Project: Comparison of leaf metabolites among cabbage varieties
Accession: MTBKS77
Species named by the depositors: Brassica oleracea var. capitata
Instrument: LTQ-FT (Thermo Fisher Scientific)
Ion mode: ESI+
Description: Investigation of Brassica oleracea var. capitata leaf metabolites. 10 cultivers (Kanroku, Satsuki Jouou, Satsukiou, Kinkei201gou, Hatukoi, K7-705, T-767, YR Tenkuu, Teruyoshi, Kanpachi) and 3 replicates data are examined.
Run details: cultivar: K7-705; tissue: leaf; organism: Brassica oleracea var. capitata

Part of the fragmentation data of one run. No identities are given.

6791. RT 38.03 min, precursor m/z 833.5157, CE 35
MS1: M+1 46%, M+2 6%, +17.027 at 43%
>60%:
573.3317 808.7938 809.8649
25-60%:
702.5909 735.4463 759.2333 815.3591
5-25%:
317.1838 577.3167 661.0946

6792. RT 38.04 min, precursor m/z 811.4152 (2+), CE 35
>60%:
736.7059
25-60%:
680.4365 737.4880
5-25%:
666.1315 679.7742 722.7276 788.5322 793.2110 1164.5603 1165.5892

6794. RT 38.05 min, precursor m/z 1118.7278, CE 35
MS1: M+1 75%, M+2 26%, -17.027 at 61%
>60%:
837.8079
25-60%:
730.1650 762.2451 809.1348 1092.1501
5-25%:
633.5138 672.3824 986.0092 1090.7483

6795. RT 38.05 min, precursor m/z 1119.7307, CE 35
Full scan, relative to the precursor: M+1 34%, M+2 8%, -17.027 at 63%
>60%:
1101.4813
25-60%:
709.5055 763.6248 811.3807 1007.6328 1075.7324
5-25%:
650.7014 698.5087 956.6847 1034.6858

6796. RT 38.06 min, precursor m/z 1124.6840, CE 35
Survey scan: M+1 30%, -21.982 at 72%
>60%:
1066.6172
25-60%:
1065.6405 1106.6210
5-25%:
995.6718 1105.6469
<5%:
994.5790

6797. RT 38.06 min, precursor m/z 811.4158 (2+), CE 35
>60%:
736.6876
25-60%:
680.1244 737.4353
5-25%:
666.2852 680.9313 722.7866 788.2913 793.7010 1164.4978 1165.5566

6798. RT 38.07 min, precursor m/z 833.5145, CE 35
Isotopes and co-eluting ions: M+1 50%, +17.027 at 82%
>60%:
809.6069
25-60%:
573.5194
5-25%:
702.3931 735.4265 751.4354 758.9495 800.4986 810.4247 811.5203 814.9606

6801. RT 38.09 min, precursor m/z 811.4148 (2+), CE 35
>60%:
736.6290
25-60%:
680.0870
5-25%:
680.9730 722.3090 723.0743 737.4589 788.1414 793.5236 1164.5422 1165.5651

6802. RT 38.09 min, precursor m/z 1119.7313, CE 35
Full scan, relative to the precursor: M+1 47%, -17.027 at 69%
>60%:
829.8551 957.1665
25-60%:
549.4886 570.3469 654.4048 752.4734 920.4756
5-25%:
701.6811 921.3245 939.1475

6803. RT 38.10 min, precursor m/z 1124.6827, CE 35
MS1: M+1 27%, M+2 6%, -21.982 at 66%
>60%:
1065.6700 1066.6304
5-25%:
995.5983 1105.6539 1106.6201
<5%:
994.5986

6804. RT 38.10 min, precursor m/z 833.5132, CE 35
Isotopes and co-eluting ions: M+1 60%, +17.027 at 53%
>60%:
573.3964 809.7303 815.3026
25-60%:
808.8324
5-25%:
523.3750 702.3359 735.4424 759.3060 759.9776 810.5882

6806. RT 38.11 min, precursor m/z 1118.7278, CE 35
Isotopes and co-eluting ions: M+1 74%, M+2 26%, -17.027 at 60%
>60%:
805.8760 840.3065 1072.2866
25-60%:
904.3362 953.2886 1082.6248
5-25%:
873.9554 968.1656
